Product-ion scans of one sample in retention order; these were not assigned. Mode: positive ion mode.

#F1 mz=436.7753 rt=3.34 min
89.084 654
133.122 777
144.115 386
155.145 228
177.161 843
181.093 197
188.143 197
195.186 201
207.176 282
221.195 999
232.208 185
267.921 253
271.124 199
282.163 208
298.249 206
301.979 216
306.229 204
333.299 204
337.190 272
350.957 218
354.935 224
368.979 349
371.798 245
372.915 199
404.266 228
411.239 199
418.227 189
429.906 199

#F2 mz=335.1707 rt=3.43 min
89.060 86
133.085 125
177.110 175
189.049 64
196.087 68
199.123 32
205.087 35
207.055 41
218.105 38
221.152 38
231.086 46
240.112 32
252.863 46
254.884 42
261.882 41
271.134 65
277.092 41
284.914 30
288.889 34
292.892 42
304.114 34
306.236 41
306.903 86
308.110 39
321.123 49
333.064 999
335.168 371

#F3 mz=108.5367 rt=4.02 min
89.507 110
98.511 999
99.531 490
100.033 366

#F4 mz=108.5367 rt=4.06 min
79.018 856
87.003 999
89.960 608
90.944 541
100.031 676

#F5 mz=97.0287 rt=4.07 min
97.009 999

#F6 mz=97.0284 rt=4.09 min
78.998 999

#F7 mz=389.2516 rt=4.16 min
215.133 30
226.899 42
233.031 30
254.881 28
258.136 44
292.903 49
297.906 40
304.070 37
314.852 44
332.867 49
340.869 30
341.844 42
350.872 63
352.873 80
353.012 30
354.892 38
368.885 29
368.973 27
370.241 50
370.881 179
371.879 74
372.872 41
382.358 47
385.374 31
385.820 39
387.202 117
387.235 56
389.251 999

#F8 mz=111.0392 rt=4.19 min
79.028 694
88.022 823
92.948 579
98.972 999
99.013 526

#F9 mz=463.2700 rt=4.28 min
103.076 112
133.087 97
147.102 65
161.067 74
177.114 183
196.082 69
197.090 64
202.113 76
223.154 66
251.088 133
271.153 79
315.904 72
344.817 79
353.785 73
359.866 105
368.897 113
369.361 70
374.816 130
401.713 79
404.838 82
411.507 66
428.852 431
446.854 72
446.890 136
447.861 102
460.251 72
461.323 71
463.272 999

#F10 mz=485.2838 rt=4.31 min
87.045 51
89.057 62
103.076 147
115.075 52
117.095 82
131.069 48
133.089 58
139.053 70
147.105 55
162.107 50
171.096 59
175.128 51
209.146 56
243.094 54
257.145 55
297.192 58
301.898 58
312.167 76
392.823 74
397.793 58
428.853 110
439.474 54
446.869 112
464.885 50
472.327 88
482.276 233
482.779 133
485.281 999

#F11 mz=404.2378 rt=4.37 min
90.065 17
103.076 73
104.079 19
117.092 50
118.093 20
147.103 42
158.091 22
165.102 32
202.113 20
205.142 28
209.133 20
221.067 19
233.065 20
245.141 21
251.090 21
253.147 20
379.354 17
395.869 18
400.721 17
401.249 17
401.729 81
401.771 38
402.240 18
402.728 17
404.240 999

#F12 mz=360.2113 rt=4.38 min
103.074 87
127.074 85
131.073 64
147.106 76
175.932 61
177.112 153
205.873 74
215.881 77
216.875 70
218.890 75
221.930 78
222.882 85
240.224 74
249.006 73
253.913 84
262.996 81
264.913 62
272.939 118
281.179 72
294.872 76
312.876 166
316.831 63
323.238 73
331.226 85
345.191 88
347.880 89
357.709 68
360.216 999

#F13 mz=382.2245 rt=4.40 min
103.074 130
117.091 93
133.087 76
147.102 114
165.100 60
180.105 77
202.116 118
213.107 47
221.139 94
228.064 59
235.160 47
260.102 50
294.801 62
294.834 58
306.854 48
310.899 57
315.183 49
335.832 48
345.896 66
350.871 54
359.239 48
361.282 56
361.391 72
363.213 51
379.213 53
379.728 164
380.211 51
382.226 999

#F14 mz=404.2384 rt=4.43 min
87.081 87
89.050 75
103.076 171
121.067 76
197.905 77
209.127 109
213.085 101
235.155 77
239.152 69
257.110 62
268.164 93
269.865 97
275.161 59
296.222 107
308.162 78
314.840 59
330.654 63
347.958 58
354.423 121
357.877 93
368.897 64
375.873 76
382.876 69
390.155 110
391.115 74
401.734 170
402.227 66
404.236 999

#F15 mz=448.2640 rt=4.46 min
103.076 111
147.099 40
149.119 27
151.090 38
177.109 30
180.105 26
202.115 32
202.954 28
211.055 32
224.131 39
244.907 27
246.147 55
258.905 27
277.091 33
340.870 41
355.213 28
363.206 30
364.850 32
368.878 32
374.806 31
391.231 30
405.853 30
426.233 27
445.254 33
445.316 47
445.762 90
446.279 71
448.265 999

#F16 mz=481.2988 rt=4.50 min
89.059 594
103.074 999
106.094 416
117.089 565
131.104 658
147.104 437
161.120 654
177.109 750
191.090 359
191.125 682
196.119 366
202.082 405
202.121 359
205.131 363
235.143 380
343.215 423
355.237 356
392.831 434
408.806 469
410.843 501
416.305 451
425.163 356
428.858 601
464.866 562
465.896 537
478.276 359
479.284 483
481.301 380

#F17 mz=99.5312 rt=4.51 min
79.018 286
80.995 79
88.022 999
90.006 160
97.030 357

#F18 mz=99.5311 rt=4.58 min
79.017 999
80.993 597
88.021 628
91.080 118
97.005 428
97.030 767

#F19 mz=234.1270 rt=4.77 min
104.927 416
107.083 369
128.082 474
139.058 433
180.922 427
187.975 612
193.947 641
198.935 779
203.997 387
211.984 647
215.136 445
216.940 912
217.939 427
223.033 999
225.242 104
232.124 670

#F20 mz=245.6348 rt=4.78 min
77.079 131
143.040 554
151.112 889
185.091 649
191.071 656
205.904 415
211.055 627
227.936 372
230.935 758
232.131 970
233.949 999
243.133 693
244.030 671

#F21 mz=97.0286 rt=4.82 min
79.003 999

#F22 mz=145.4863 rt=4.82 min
84.962 303
97.995 203
133.981 999
141.068 314
142.984 261

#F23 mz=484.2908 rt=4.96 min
89.063 72
103.073 129
117.091 236
131.109 112
143.104 70
175.134 95
194.119 75
228.235 65
261.091 64
263.130 73
269.105 81
272.154 69
293.813 63
310.911 257
312.909 66
354.788 71
359.202 88
428.846 117
445.815 64
449.244 77
451.264 74
464.874 161
466.823 66
481.304 81
482.288 100
482.323 69
482.762 65
484.295 999

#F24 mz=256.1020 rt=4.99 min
97.100 198
135.083 149
146.995 175
165.009 187
195.026 142
204.930 44
206.989 138
210.117 212
213.918 208
227.031 142
230.932 427
234.945 133
235.951 114
236.950 231
237.951 229
240.136 215
245.032 226
250.967 149
254.031 133
256.100 999

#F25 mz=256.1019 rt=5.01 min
81.068 376
85.103 870
146.050 432
149.128 580
168.101 518
170.974 518
187.919 864
195.920 537
212.246 543
218.933 530
234.954 574
236.948 999
237.775 419
237.950 907
239.158 234
239.230 345
242.907 148
253.940 86

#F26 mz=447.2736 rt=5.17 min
89.062 13
101.058 11
101.098 13
103.073 20
117.091 37
147.102 41
158.109 12
175.071 13
177.110 14
199.098 17
202.117 17
209.134 18
319.172 19
357.915 12
359.208 14
361.177 12
415.213 14
428.839 11
444.273 12
444.767 131
445.264 32
445.763 15
447.275 999

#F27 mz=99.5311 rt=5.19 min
79.017 948
82.013 768
88.024 999
90.942 615
97.005 572

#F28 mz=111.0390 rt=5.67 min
79.017 999
97.025 578
99.015 664
100.033 583

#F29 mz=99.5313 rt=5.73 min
77.998 81
78.996 98
79.018 619
82.020 95
88.023 999
97.030 498

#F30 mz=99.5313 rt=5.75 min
79.018 788
88.023 999
93.943 21
97.026 621

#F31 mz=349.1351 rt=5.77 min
99.044 155
147.083 999
148.083 412
166.076 244
183.148 135
223.135 203
233.900 480
237.921 279
240.131 172
253.116 144
260.916 194
263.857 209
273.921 144
296.852 133
301.166 166
306.134 257
306.794 209
309.898 155
309.926 233
329.886 159
330.233 142
330.878 244
336.881 146
337.877 233
338.893 194
339.403 246
347.128 233
347.172 338

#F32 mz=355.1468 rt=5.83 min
97.068 46
123.082 51
136.921 110
154.929 117
156.967 37
172.939 90
177.043 31
179.156 29
190.953 174
192.953 39
208.960 84
210.104 55
218.881 30
264.136 42
297.202 31
303.156 51
304.050 35
319.122 53
320.123 36
321.027 36
324.262 30
329.862 36
332.190 29
333.248 29
337.140 76
353.196 74
353.295 29
355.147 999

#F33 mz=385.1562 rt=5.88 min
116.987 55
130.047 56
155.015 52
223.139 91
225.156 124
241.147 76
243.164 165
244.165 59
260.157 60
261.172 339
269.174 71
277.187 56
285.188 56
287.189 383
288.188 76
305.203 181
314.841 86
323.213 104
349.139 68
350.137 78
357.870 64
360.846 53
363.214 63
367.144 975
367.234 54
368.147 155
369.145 120
385.156 999

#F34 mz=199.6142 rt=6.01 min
107.953 198
111.079 587
121.005 221
121.104 269
125.095 272
131.004 328
135.112 483
149.013 999
149.132 221
154.077 298
159.968 269
167.082 415
175.973 269
177.959 448
179.197 117
185.040 253
188.022 136
188.056 279
188.103 204
191.164 289
192.181 159
197.107 263

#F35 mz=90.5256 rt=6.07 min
79.016 481
88.024 999

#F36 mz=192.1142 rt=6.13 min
113.986 999
149.013 146
150.009 512
151.011 294
156.962 103
167.945 171
168.018 359
170.957 115
173.031 287
174.970 155
175.990 117
185.050 220

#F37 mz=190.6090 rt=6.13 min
95.089 451
96.098 193
106.901 354
131.999 557
137.130 299
150.005 704
155.010 235
162.005 143
164.924 594
167.007 267
168.019 999
169.021 299
181.110 359
188.107 599
188.242 147

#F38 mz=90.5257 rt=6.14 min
88.025 999

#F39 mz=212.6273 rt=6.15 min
84.960 398
95.087 999
99.119 398
113.985 373
123.126 318
132.023 368
149.017 487
150.010 323
150.067 428
153.032 502
167.018 239
168.017 805
186.038 591
189.093 661
191.032 383
191.942 671
193.187 418
193.938 234
194.906 388
196.045 487
197.106 616
201.077 517
201.125 616
211.061 333

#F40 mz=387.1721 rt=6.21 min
95.092 41
136.923 106
154.943 65
156.923 36
161.065 56
172.941 91
190.957 144
208.967 65
211.067 38
269.178 35
271.195 48
305.831 42
317.208 44
323.202 34
325.241 32
333.151 88
336.883 34
346.881 34
351.152 81
352.171 42
368.872 43
369.160 999
369.381 46
370.163 181
370.875 41
371.195 46
375.718 54
387.175 760

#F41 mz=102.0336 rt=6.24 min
79.018 452
84.962 600
88.022 999
90.021 382
97.028 307

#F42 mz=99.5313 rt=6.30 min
79.018 466
87.006 62
88.023 999
91.030 194
97.030 639
98.024 89

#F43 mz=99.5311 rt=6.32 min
79.019 797
80.025 69
88.023 999
91.029 272
96.009 365
97.032 698

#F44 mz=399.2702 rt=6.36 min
105.068 194
135.125 118
157.100 171
222.970 131
270.139 137
279.166 173
284.937 259
292.897 270
293.910 192
297.175 999
297.209 112
298.175 550
305.029 93
314.846 116
315.185 828
316.185 156
319.205 126
329.833 126
333.854 110
344.858 135
348.908 186
353.194 192
354.215 194
371.217 205
375.229 202
382.877 103
383.152 491
397.233 156

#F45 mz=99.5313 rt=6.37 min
85.473 194
88.023 935
89.332 27
90.526 274
91.388 84
93.193 68
97.028 721
99.532 999

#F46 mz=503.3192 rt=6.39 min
117.091 150
133.087 105
159.122 125
177.115 159
193.037 155
241.214 141
276.083 112
280.135 151
281.184 139
287.084 144
303.118 143
317.861 126
360.865 126
363.172 136
366.155 175
366.865 132
368.840 134
373.453 114
390.338 116
398.862 122
407.480 151
438.531 112
472.793 209
475.123 109
475.784 141
488.803 165
500.830 191
503.324 999

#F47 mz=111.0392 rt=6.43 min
79.017 179
88.022 999
99.012 526

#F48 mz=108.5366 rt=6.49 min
88.023 203
89.962 127
91.030 50
97.492 146
97.516 214
98.511 999
99.530 500

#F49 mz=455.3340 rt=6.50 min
83.084 251
89.060 684
123.118 263
131.065 595
132.077 214
133.086 475
202.108 322
213.221 559
215.060 247
224.051 214
237.133 205
251.076 266
281.141 228
282.130 230
306.343 273
333.198 237
334.132 235
383.221 205
396.176 259
398.853 233
409.185 444
421.180 205
423.020 221
427.215 242
453.225 484
453.381 237
453.716 237
455.339 999

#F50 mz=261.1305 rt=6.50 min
84.961 109
165.892 73
166.864 39
167.020 53
226.992 40
233.846 53
242.941 77
245.004 93
261.133 999

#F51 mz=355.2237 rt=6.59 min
161.064 27
183.074 36
207.051 23
208.061 41
211.055 27
224.061 26
226.152 30
227.103 34
233.072 42
251.080 45
267.171 25
271.133 32
277.093 69
290.894 28
296.109 28
308.904 57
311.194 30
321.121 28
326.910 33
329.226 36
331.315 31
333.214 132
333.701 63
334.209 29
344.706 23
349.183 23
353.261 30
355.223 999

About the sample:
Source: Homo sapiens
Acquired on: maXis
Study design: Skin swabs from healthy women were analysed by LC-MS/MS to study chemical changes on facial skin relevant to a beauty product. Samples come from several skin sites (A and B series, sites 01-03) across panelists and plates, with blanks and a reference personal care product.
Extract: ethanol-water 1:1
Clinical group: healthy
Material: facial skin swab
Method: C18 reverse phase, ESI positive, maXis
Study: Shiseido skin samples
Keywords: skin, beauty products
